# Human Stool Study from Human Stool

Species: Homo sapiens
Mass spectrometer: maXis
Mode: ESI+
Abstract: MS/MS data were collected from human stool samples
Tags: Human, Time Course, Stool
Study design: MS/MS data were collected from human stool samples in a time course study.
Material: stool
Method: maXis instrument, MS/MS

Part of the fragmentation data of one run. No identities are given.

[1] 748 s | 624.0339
mz 393.971 rel_int 39 | mz 413.974 rel_int 47 | mz 415.971 rel_int 34 | mz 455.987 rel_int 33 | mz 475.991 rel_int 39 | mz 477.988 rel_int 55 | mz 540.005 rel_int 156 | mz 558.014 rel_int 45 | mz 622.029 rel_int 999

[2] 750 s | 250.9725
mz 87.977 rel_int 111 | mz 97.990 rel_int 203 | mz 115.961 rel_int 999 | mz 117.956 rel_int 113 | mz 117.999 rel_int 111 | mz 133.973 rel_int 289 | mz 145.066 rel_int 118 | mz 145.107 rel_int 111 | mz 146.971 rel_int 107 | mz 149.058 rel_int 107 | mz 166.935 rel_int 129 | mz 170.968 rel_int 145 | mz 193.968 rel_int 111 | mz 199.946 rel_int 118 | mz 216.908 rel_int 104 | mz 224.932 rel_int 104 | mz 230.990 rel_int 129 | mz 235.985 rel_int 120

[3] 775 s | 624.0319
mz 393.970 rel_int 41 | mz 455.988 rel_int 32 | mz 477.989 rel_int 56 | mz 540.006 rel_int 147 | mz 558.016 rel_int 41 | mz 622.029 rel_int 999 | mz 624.034 rel_int 39

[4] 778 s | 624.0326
mz 393.969 rel_int 41 | mz 413.977 rel_int 37 | mz 455.987 rel_int 33 | mz 475.992 rel_int 46 | mz 477.990 rel_int 61 | mz 540.006 rel_int 139 | mz 558.017 rel_int 42 | mz 622.029 rel_int 999 | mz 624.032 rel_int 41

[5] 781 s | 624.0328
mz 455.987 rel_int 40 | mz 475.993 rel_int 34 | mz 477.988 rel_int 63 | mz 540.004 rel_int 177 | mz 558.015 rel_int 48 | mz 622.029 rel_int 999

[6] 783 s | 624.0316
mz 393.969 rel_int 41 | mz 415.972 rel_int 33 | mz 475.993 rel_int 31 | mz 477.988 rel_int 50 | mz 540.007 rel_int 118 | mz 558.016 rel_int 48 | mz 622.029 rel_int 999 | mz 624.034 rel_int 34

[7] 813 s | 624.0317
mz 393.971 rel_int 45 | mz 413.975 rel_int 33 | mz 415.970 rel_int 32 | mz 455.990 rel_int 40 | mz 475.997 rel_int 35 | mz 477.989 rel_int 46 | mz 540.005 rel_int 143 | mz 558.017 rel_int 48 | mz 622.029 rel_int 999 | mz 624.034 rel_int 33

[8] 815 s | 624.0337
mz 393.970 rel_int 45 | mz 477.988 rel_int 58 | mz 540.004 rel_int 126 | mz 558.013 rel_int 44 | mz 622.029 rel_int 999

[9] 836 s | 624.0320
mz 331.954 rel_int 35 | mz 393.971 rel_int 34 | mz 475.992 rel_int 50 | mz 477.987 rel_int 68 | mz 540.005 rel_int 117 | mz 541.010 rel_int 30 | mz 558.014 rel_int 47 | mz 622.029 rel_int 999

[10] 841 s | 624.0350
mz 393.970 rel_int 35 | mz 415.973 rel_int 34 | mz 455.987 rel_int 51 | mz 475.995 rel_int 41 | mz 477.991 rel_int 49 | mz 540.006 rel_int 199 | mz 558.016 rel_int 64 | mz 622.030 rel_int 999

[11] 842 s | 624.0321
mz 289.942 rel_int 31 | mz 333.953 rel_int 37 | mz 393.969 rel_int 34 | mz 455.986 rel_int 41 | mz 475.993 rel_int 40 | mz 477.989 rel_int 46 | mz 540.005 rel_int 221 | mz 558.018 rel_int 95 | mz 622.029 rel_int 999 | mz 622.110 rel_int 32 | mz 624.031 rel_int 58

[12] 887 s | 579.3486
mz 139.077 rel_int 133 | mz 140.042 rel_int 110 | mz 162.953 rel_int 138 | mz 171.007 rel_int 114 | mz 173.132 rel_int 119 | mz 231.170 rel_int 119 | mz 268.905 rel_int 124 | mz 276.127 rel_int 131 | mz 301.142 rel_int 241 | mz 304.091 rel_int 120 | mz 327.234 rel_int 148 | mz 335.243 rel_int 108 | mz 367.155 rel_int 105 | mz 433.157 rel_int 108 | mz 458.173 rel_int 107 | mz 466.323 rel_int 117 | mz 576.414 rel_int 185 | mz 579.354 rel_int 999

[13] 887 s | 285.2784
mz 105.071 rel_int 980 | mz 138.001 rel_int 522 | mz 143.087 rel_int 651 | mz 144.975 rel_int 548 | mz 157.064 rel_int 625 | mz 159.115 rel_int 632 | mz 161.095 rel_int 773 | mz 174.997 rel_int 612 | mz 177.125 rel_int 928 | mz 192.873 rel_int 999 | mz 195.899 rel_int 522 | mz 221.893 rel_int 529 | mz 225.889 rel_int 748 | mz 230.889 rel_int 645 | mz 231.883 rel_int 541 | mz 241.154 rel_int 696 | mz 267.206 rel_int 561 | mz 283.204 rel_int 587

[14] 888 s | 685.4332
mz 111.122 rel_int 66 | mz 168.062 rel_int 74 | mz 181.959 rel_int 75 | mz 201.041 rel_int 66 | mz 229.104 rel_int 66 | mz 283.261 rel_int 71 | mz 321.242 rel_int 130 | mz 327.222 rel_int 144 | mz 351.246 rel_int 153 | mz 359.207 rel_int 83 | mz 364.175 rel_int 67 | mz 373.189 rel_int 67 | mz 383.244 rel_int 72 | mz 407.317 rel_int 82 | mz 475.380 rel_int 71 | mz 553.333 rel_int 68 | mz 682.401 rel_int 89 | mz 685.436 rel_int 999

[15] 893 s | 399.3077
mz 116.070 rel_int 95 | mz 137.134 rel_int 120 | mz 144.012 rel_int 97 | mz 155.014 rel_int 105 | mz 155.070 rel_int 132 | mz 157.104 rel_int 100 | mz 170.994 rel_int 148 | mz 171.950 rel_int 104 | mz 172.983 rel_int 97 | mz 213.055 rel_int 115 | mz 279.260 rel_int 104 | mz 288.966 rel_int 102 | mz 309.188 rel_int 170 | mz 317.158 rel_int 105 | mz 352.320 rel_int 94 | mz 354.155 rel_int 97 | mz 379.305 rel_int 100 | mz 399.306 rel_int 999

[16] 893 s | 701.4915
mz 126.881 rel_int 93 | mz 139.988 rel_int 77 | mz 168.070 rel_int 86 | mz 327.226 rel_int 784 | mz 328.229 rel_int 187 | mz 329.246 rel_int 121 | mz 371.163 rel_int 91 | mz 371.245 rel_int 200 | mz 371.361 rel_int 93 | mz 373.230 rel_int 999 | mz 373.299 rel_int 99 | mz 374.238 rel_int 208 | mz 374.280 rel_int 77 | mz 378.335 rel_int 123 | mz 395.106 rel_int 78 | mz 397.278 rel_int 85 | mz 451.270 rel_int 72 | mz 597.560 rel_int 74

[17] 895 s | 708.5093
mz 189.003 rel_int 134 | mz 358.903 rel_int 136 | mz 368.161 rel_int 125 | mz 378.326 rel_int 188 | mz 439.203 rel_int 309 | mz 440.202 rel_int 192 | mz 495.263 rel_int 820 | mz 496.272 rel_int 430 | mz 551.327 rel_int 999 | mz 552.334 rel_int 247 | mz 590.825 rel_int 126 | mz 607.389 rel_int 858 | mz 608.390 rel_int 407 | mz 608.432 rel_int 220 | mz 663.452 rel_int 592 | mz 664.454 rel_int 359 | mz 665.465 rel_int 167 | mz 706.522 rel_int 140

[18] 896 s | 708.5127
mz 178.122 rel_int 114 | mz 284.811 rel_int 174 | mz 378.339 rel_int 154 | mz 381.305 rel_int 125 | mz 431.182 rel_int 114 | mz 439.202 rel_int 294 | mz 440.202 rel_int 161 | mz 495.266 rel_int 620 | mz 495.345 rel_int 141 | mz 496.269 rel_int 544 | mz 551.328 rel_int 999 | mz 552.330 rel_int 665 | mz 553.332 rel_int 125 | mz 607.393 rel_int 887 | mz 608.394 rel_int 435 | mz 663.449 rel_int 587 | mz 664.459 rel_int 395 | mz 705.607 rel_int 181

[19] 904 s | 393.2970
mz 116.980 rel_int 128 | mz 133.111 rel_int 105 | mz 144.992 rel_int 114 | mz 149.024 rel_int 999 | mz 150.028 rel_int 302 | mz 151.030 rel_int 152 | mz 156.169 rel_int 101 | mz 173.009 rel_int 187 | mz 174.988 rel_int 121 | mz 177.223 rel_int 135 | mz 184.983 rel_int 264 | mz 185.011 rel_int 102 | mz 189.008 rel_int 167 | mz 199.024 rel_int 180 | mz 237.891 rel_int 121 | mz 311.157 rel_int 190 | mz 349.188 rel_int 146 | mz 393.295 rel_int 135

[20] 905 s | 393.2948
mz 149.024 rel_int 999 | mz 150.028 rel_int 167 | mz 151.036 rel_int 79 | mz 152.956 rel_int 77 | mz 167.013 rel_int 116 | mz 167.038 rel_int 96 | mz 170.994 rel_int 147 | mz 173.012 rel_int 216 | mz 174.990 rel_int 168 | mz 184.987 rel_int 186 | mz 189.004 rel_int 98 | mz 189.164 rel_int 85 | mz 198.999 rel_int 127 | mz 201.162 rel_int 75 | mz 313.165 rel_int 191 | mz 327.219 rel_int 92 | mz 327.244 rel_int 83 | mz 393.300 rel_int 82

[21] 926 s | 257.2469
mz 115.965 rel_int 999 | mz 117.961 rel_int 369 | mz 119.957 rel_int 168 | mz 133.975 rel_int 206 | mz 135.968 rel_int 157 | mz 192.872 rel_int 542 | mz 194.873 rel_int 248 | mz 202.871 rel_int 271 | mz 203.885 rel_int 163 | mz 205.020 rel_int 152 | mz 210.883 rel_int 383 | mz 215.887 rel_int 200 | mz 228.895 rel_int 233 | mz 230.879 rel_int 178 | mz 230.890 rel_int 184 | mz 233.899 rel_int 299 | mz 235.893 rel_int 401 | mz 251.906 rel_int 171

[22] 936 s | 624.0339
mz 393.970 rel_int 35 | mz 455.988 rel_int 32 | mz 475.994 rel_int 53 | mz 477.990 rel_int 69 | mz 540.006 rel_int 108 | mz 558.018 rel_int 55 | mz 622.030 rel_int 999

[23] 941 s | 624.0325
mz 393.971 rel_int 42 | mz 475.992 rel_int 40 | mz 477.990 rel_int 65 | mz 540.007 rel_int 147 | mz 558.015 rel_int 44 | mz 622.029 rel_int 999 | mz 624.031 rel_int 33

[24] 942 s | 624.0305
mz 393.968 rel_int 46 | mz 455.988 rel_int 35 | mz 475.996 rel_int 34 | mz 477.989 rel_int 61 | mz 540.005 rel_int 133 | mz 558.014 rel_int 46 | mz 622.029 rel_int 999 | mz 624.034 rel_int 36

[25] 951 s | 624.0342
mz 455.985 rel_int 30 | mz 475.994 rel_int 33 | mz 477.988 rel_int 72 | mz 540.005 rel_int 148 | mz 558.017 rel_int 42 | mz 622.030 rel_int 999

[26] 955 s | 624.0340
mz 393.970 rel_int 34 | mz 413.975 rel_int 30 | mz 455.987 rel_int 32 | mz 477.988 rel_int 58 | mz 540.005 rel_int 166 | mz 558.016 rel_int 50 | mz 622.029 rel_int 999

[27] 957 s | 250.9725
mz 92.945 rel_int 68 | mz 97.991 rel_int 89 | mz 113.964 rel_int 135 | mz 115.960 rel_int 999 | mz 116.959 rel_int 139 | mz 117.959 rel_int 187 | mz 119.957 rel_int 68 | mz 132.896 rel_int 67 | mz 133.971 rel_int 345 | mz 137.919 rel_int 72 | mz 148.903 rel_int 66 | mz 149.986 rel_int 72 | mz 165.925 rel_int 66 | mz 177.908 rel_int 76 | mz 183.949 rel_int 74 | mz 203.939 rel_int 124 | mz 212.835 rel_int 71 | mz 222.014 rel_int 71

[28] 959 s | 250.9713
mz 98.002 rel_int 69 | mz 111.968 rel_int 93 | mz 113.965 rel_int 127 | mz 115.960 rel_int 999 | mz 116.962 rel_int 287 | mz 117.960 rel_int 107 | mz 123.892 rel_int 88 | mz 131.087 rel_int 67 | mz 133.971 rel_int 528 | mz 139.110 rel_int 69 | mz 146.016 rel_int 83 | mz 172.870 rel_int 81 | mz 178.910 rel_int 75 | mz 186.937 rel_int 67 | mz 188.845 rel_int 67 | mz 188.968 rel_int 95 | mz 194.916 rel_int 79 | mz 225.959 rel_int 95

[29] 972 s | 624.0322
mz 331.953 rel_int 34 | mz 393.970 rel_int 43 | mz 413.975 rel_int 44 | mz 415.972 rel_int 35 | mz 475.993 rel_int 45 | mz 477.989 rel_int 66 | mz 540.006 rel_int 158 | mz 558.017 rel_int 47 | mz 622.029 rel_int 999

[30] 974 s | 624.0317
mz 393.968 rel_int 35 | mz 455.987 rel_int 38 | mz 475.992 rel_int 44 | mz 477.989 rel_int 59 | mz 540.005 rel_int 126 | mz 558.017 rel_int 42 | mz 622.029 rel_int 999

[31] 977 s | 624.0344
mz 393.969 rel_int 41 | mz 475.993 rel_int 35 | mz 477.987 rel_int 60 | mz 540.006 rel_int 115 | mz 558.016 rel_int 55 | mz 622.029 rel_int 999

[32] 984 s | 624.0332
mz 393.969 rel_int 52 | mz 475.995 rel_int 31 | mz 477.989 rel_int 55 | mz 540.005 rel_int 143 | mz 558.015 rel_int 46 | mz 622.029 rel_int 999

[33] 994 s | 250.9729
mz 74.943 rel_int 143 | mz 114.965 rel_int 118 | mz 115.960 rel_int 999 | mz 126.052 rel_int 113 | mz 133.969 rel_int 440 | mz 136.971 rel_int 113 | mz 138.904 rel_int 122 | mz 142.087 rel_int 116 | mz 152.019 rel_int 114 | mz 153.931 rel_int 114 | mz 156.890 rel_int 122 | mz 164.079 rel_int 113 | mz 170.958 rel_int 113 | mz 185.932 rel_int 218 | mz 188.929 rel_int 147 | mz 215.917 rel_int 113 | mz 238.904 rel_int 138 | mz 243.870 rel_int 122

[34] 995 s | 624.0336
mz 393.970 rel_int 36 | mz 475.993 rel_int 43 | mz 477.989 rel_int 59 | mz 540.005 rel_int 140 | mz 558.017 rel_int 57 | mz 622.029 rel_int 999

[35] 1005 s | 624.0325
mz 393.970 rel_int 36 | mz 475.992 rel_int 41 | mz 477.988 rel_int 65 | mz 540.007 rel_int 123 | mz 558.016 rel_int 49 | mz 622.029 rel_int 999

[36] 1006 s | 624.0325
mz 331.952 rel_int 32 | mz 393.968 rel_int 38 | mz 413.975 rel_int 37 | mz 455.987 rel_int 35 | mz 477.988 rel_int 46 | mz 540.006 rel_int 149 | mz 558.016 rel_int 45 | mz 622.029 rel_int 999

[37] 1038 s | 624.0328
mz 393.971 rel_int 31 | mz 415.973 rel_int 36 | mz 455.986 rel_int 39 | mz 475.994 rel_int 36 | mz 477.989 rel_int 61 | mz 540.006 rel_int 115 | mz 558.016 rel_int 44 | mz 622.030 rel_int 999 | mz 624.033 rel_int 30

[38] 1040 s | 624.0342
mz 393.968 rel_int 45 | mz 455.986 rel_int 32 | mz 475.995 rel_int 32 | mz 477.990 rel_int 67 | mz 540.005 rel_int 169 | mz 558.016 rel_int 43 | mz 622.029 rel_int 999 | mz 624.033 rel_int 32

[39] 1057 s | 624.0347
mz 393.969 rel_int 32 | mz 455.986 rel_int 39 | mz 475.993 rel_int 42 | mz 477.988 rel_int 70 | mz 540.005 rel_int 136 | mz 558.016 rel_int 55 | mz 622.029 rel_int 999

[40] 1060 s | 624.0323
mz 393.969 rel_int 37 | mz 415.973 rel_int 30 | mz 455.988 rel_int 34 | mz 475.991 rel_int 38 | mz 477.988 rel_int 66 | mz 540.006 rel_int 134 | mz 558.016 rel_int 62 | mz 622.029 rel_int 999

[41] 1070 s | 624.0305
mz 393.972 rel_int 32 | mz 475.994 rel_int 47 | mz 477.987 rel_int 54 | mz 540.005 rel_int 117 | mz 558.017 rel_int 49 | mz 622.030 rel_int 999

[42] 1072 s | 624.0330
mz 393.970 rel_int 41 | mz 415.971 rel_int 33 | mz 455.986 rel_int 32 | mz 475.994 rel_int 40 | mz 477.988 rel_int 59 | mz 540.007 rel_int 147 | mz 558.014 rel_int 57 | mz 622.030 rel_int 999 | mz 624.035 rel_int 38

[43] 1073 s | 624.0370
mz 393.969 rel_int 70 | mz 413.979 rel_int 31 | mz 455.986 rel_int 35 | mz 475.992 rel_int 42 | mz 477.989 rel_int 75 | mz 540.006 rel_int 185 | mz 558.018 rel_int 56 | mz 622.030 rel_int 999

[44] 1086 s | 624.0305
mz 413.975 rel_int 31 | mz 455.984 rel_int 42 | mz 475.993 rel_int 31 | mz 477.990 rel_int 51 | mz 540.006 rel_int 136 | mz 558.015 rel_int 55 | mz 622.030 rel_int 999

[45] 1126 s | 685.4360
mz 189.775 rel_int 73 | mz 190.907 rel_int 72 | mz 212.029 rel_int 79 | mz 213.052 rel_int 86 | mz 232.068 rel_int 100 | mz 299.206 rel_int 90 | mz 306.272 rel_int 100 | mz 323.254 rel_int 89 | mz 327.231 rel_int 97 | mz 357.190 rel_int 138 | mz 361.166 rel_int 155 | mz 375.239 rel_int 73 | mz 381.165 rel_int 110 | mz 487.071 rel_int 79 | mz 534.158 rel_int 92 | mz 577.546 rel_int 82 | mz 683.513 rel_int 81 | mz 685.434 rel_int 999

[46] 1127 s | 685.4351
mz 189.093 rel_int 58 | mz 201.984 rel_int 50 | mz 212.116 rel_int 49 | mz 221.934 rel_int 58 | mz 284.835 rel_int 55 | mz 301.162 rel_int 50 | mz 309.127 rel_int 49 | mz 322.242 rel_int 52 | mz 323.250 rel_int 63 | mz 327.221 rel_int 114 | mz 339.050 rel_int 52 | mz 351.239 rel_int 74 | mz 359.181 rel_int 50 | mz 382.346 rel_int 51 | mz 399.047 rel_int 56 | mz 405.306 rel_int 53 | mz 621.032 rel_int 56 | mz 685.435 rel_int 999

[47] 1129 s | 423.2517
mz 145.016 rel_int 421 | mz 153.020 rel_int 649 | mz 158.996 rel_int 999 | mz 167.037 rel_int 524 | mz 170.996 rel_int 868 | mz 172.990 rel_int 433 | mz 173.012 rel_int 736 | mz 174.991 rel_int 941 | mz 176.985 rel_int 487 | mz 181.054 rel_int 500 | mz 184.984 rel_int 440 | mz 185.012 rel_int 412 | mz 187.004 rel_int 475 | mz 189.005 rel_int 756 | mz 191.001 rel_int 363 | mz 199.024 rel_int 479 | mz 203.020 rel_int 611 | mz 341.196 rel_int 601

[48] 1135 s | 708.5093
mz 338.238 rel_int 212 | mz 351.255 rel_int 174 | mz 378.335 rel_int 200 | mz 379.333 rel_int 239 | mz 439.202 rel_int 166 | mz 495.167 rel_int 154 | mz 495.264 rel_int 975 | mz 496.265 rel_int 257 | mz 551.328 rel_int 999 | mz 552.332 rel_int 392 | mz 553.337 rel_int 162 | mz 607.389 rel_int 962 | mz 608.399 rel_int 263 | mz 609.397 rel_int 265 | mz 663.455 rel_int 714 | mz 664.458 rel_int 412 | mz 665.460 rel_int 172 | mz 708.517 rel_int 174

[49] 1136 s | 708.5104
mz 50.072 rel_int 128 | mz 295.074 rel_int 108 | mz 327.229 rel_int 120 | mz 439.202 rel_int 280 | mz 440.212 rel_int 151 | mz 473.155 rel_int 118 | mz 495.263 rel_int 666 | mz 496.270 rel_int 288 | mz 497.272 rel_int 223 | mz 551.330 rel_int 999 | mz 552.324 rel_int 201 | mz 553.330 rel_int 283 | mz 607.391 rel_int 463 | mz 608.394 rel_int 249 | mz 663.455 rel_int 509 | mz 663.546 rel_int 188 | mz 664.448 rel_int 422 | mz 706.470 rel_int 164

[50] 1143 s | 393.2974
mz 59.921 rel_int 73 | mz 134.093 rel_int 97 | mz 149.024 rel_int 999 | mz 149.044 rel_int 93 | mz 150.025 rel_int 147 | mz 152.996 rel_int 107 | mz 158.995 rel_int 117 | mz 173.012 rel_int 86 | mz 174.988 rel_int 131 | mz 181.046 rel_int 145 | mz 183.004 rel_int 91 | mz 184.987 rel_int 201 | mz 185.008 rel_int 117 | mz 187.029 rel_int 96 | mz 199.029 rel_int 118 | mz 217.049 rel_int 70 | mz 289.146 rel_int 71 | mz 367.205 rel_int 72

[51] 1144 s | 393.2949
mz 121.032 rel_int 71 | mz 134.104 rel_int 68 | mz 143.003 rel_int 64 | mz 149.023 rel_int 999 | mz 150.027 rel_int 88 | mz 156.980 rel_int 84 | mz 167.039 rel_int 80 | mz 173.011 rel_int 131 | mz 174.989 rel_int 164 | mz 184.990 rel_int 101 | mz 189.004 rel_int 90 | mz 199.026 rel_int 66 | mz 207.075 rel_int 77 | mz 249.960 rel_int 76 | mz 256.094 rel_int 72 | mz 277.817 rel_int 64 | mz 313.162 rel_int 110 | mz 349.196 rel_int 68

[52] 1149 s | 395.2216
mz 131.001 rel_int 358 | mz 143.001 rel_int 268 | mz 156.980 rel_int 296 | mz 158.994 rel_int 785 | mz 160.993 rel_int 272 | mz 167.038 rel_int 316 | mz 170.996 rel_int 537 | mz 173.011 rel_int 655 | mz 174.991 rel_int 999 | mz 176.984 rel_int 338 | mz 177.004 rel_int 300 | mz 184.986 rel_int 330 | mz 185.011 rel_int 255 | mz 189.006 rel_int 541 | mz 199.003 rel_int 280 | mz 199.025 rel_int 249 | mz 213.041 rel_int 249 | mz 313.167 rel_int 583

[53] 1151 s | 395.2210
mz 143.001 rel_int 312 | mz 153.020 rel_int 392 | mz 157.014 rel_int 357 | mz 158.995 rel_int 999 | mz 167.037 rel_int 472 | mz 170.995 rel_int 684 | mz 173.010 rel_int 941 | mz 174.991 rel_int 946 | mz 176.986 rel_int 598 | mz 184.986 rel_int 397 | mz 185.011 rel_int 555 | mz 189.006 rel_int 770 | mz 191.001 rel_int 368 | mz 195.066 rel_int 353 | mz 199.003 rel_int 313 | mz 203.021 rel_int 352 | mz 313.166 rel_int 501 | mz 331.178 rel_int 564

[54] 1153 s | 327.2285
mz 115.965 rel_int 262 | mz 116.971 rel_int 190 | mz 192.874 rel_int 173 | mz 204.866 rel_int 236 | mz 215.893 rel_int 240 | mz 217.890 rel_int 277 | mz 220.867 rel_int 346 | mz 222.864 rel_int 208 | mz 233.899 rel_int 659 | mz 234.898 rel_int 205 | mz 235.895 rel_int 415 | mz 236.899 rel_int 180 | mz 238.878 rel_int 445 | mz 241.872 rel_int 171 | mz 245.884 rel_int 476 | mz 263.894 rel_int 227 | mz 325.173 rel_int 246 | mz 327.231 rel_int 999

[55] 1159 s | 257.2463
mz 115.965 rel_int 999 | mz 117.960 rel_int 726 | mz 126.966 rel_int 233 | mz 185.877 rel_int 222 | mz 192.871 rel_int 522 | mz 202.868 rel_int 216 | mz 205.880 rel_int 205 | mz 210.884 rel_int 223 | mz 210.908 rel_int 170 | mz 212.881 rel_int 279 | mz 215.888 rel_int 334 | mz 217.877 rel_int 233 | mz 228.895 rel_int 362 | mz 229.897 rel_int 181 | mz 230.876 rel_int 314 | mz 233.899 rel_int 288 | mz 235.894 rel_int 334 | mz 251.913 rel_int 172

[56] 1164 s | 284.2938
mz 115.965 rel_int 534 | mz 116.973 rel_int 278 | mz 174.861 rel_int 186 | mz 192.872 rel_int 624 | mz 202.869 rel_int 264 | mz 210.885 rel_int 999 | mz 212.880 rel_int 256 | mz 215.888 rel_int 235 | mz 216.888 rel_int 186 | mz 217.880 rel_int 197 | mz 220.870 rel_int 387 | mz 221.865 rel_int 188 | mz 222.871 rel_int 186 | mz 228.893 rel_int 655 | mz 233.902 rel_int 804 | mz 235.893 rel_int 258 | mz 238.878 rel_int 415 | mz 256.892 rel_int 203

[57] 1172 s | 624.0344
mz 393.971 rel_int 38 | mz 413.977 rel_int 34 | mz 415.974 rel_int 36 | mz 455.990 rel_int 32 | mz 477.990 rel_int 51 | mz 540.004 rel_int 130 | mz 558.010 rel_int 37 | mz 622.028 rel_int 999 | mz 624.032 rel_int 33

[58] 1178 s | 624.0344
mz 413.979 rel_int 33 | mz 455.987 rel_int 54 | mz 477.987 rel_int 55 | mz 540.005 rel_int 123 | mz 558.013 rel_int 42 | mz 622.027 rel_int 999

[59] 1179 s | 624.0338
mz 415.973 rel_int 34 | mz 455.986 rel_int 40 | mz 475.996 rel_int 39 | mz 477.989 rel_int 55 | mz 540.004 rel_int 154 | mz 558.018 rel_int 40 | mz 622.029 rel_int 999

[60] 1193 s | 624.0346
mz 393.972 rel_int 35 | mz 413.974 rel_int 33 | mz 475.993 rel_int 32 | mz 477.990 rel_int 52 | mz 540.005 rel_int 124 | mz 558.015 rel_int 47 | mz 622.029 rel_int 999 | mz 624.032 rel_int 36

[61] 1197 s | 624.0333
mz 393.968 rel_int 32 | mz 475.993 rel_int 31 | mz 477.988 rel_int 58 | mz 540.006 rel_int 141 | mz 558.015 rel_int 47 | mz 622.029 rel_int 999 | mz 624.031 rel_int 32

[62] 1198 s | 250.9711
mz 97.902 rel_int 87 | mz 97.991 rel_int 79 | mz 114.961 rel_int 86 | mz 115.960 rel_int 999 | mz 116.964 rel_int 78 | mz 117.960 rel_int 70 | mz 132.980 rel_int 112 | mz 133.969 rel_int 376 | mz 135.975 rel_int 78 | mz 163.026 rel_int 65 | mz 167.917 rel_int 123 | mz 168.872 rel_int 71 | mz 178.031 rel_int 69 | mz 178.920 rel_int 72 | mz 208.878 rel_int 125 | mz 219.904 rel_int 80 | mz 222.213 rel_int 69 | mz 227.024 rel_int 71
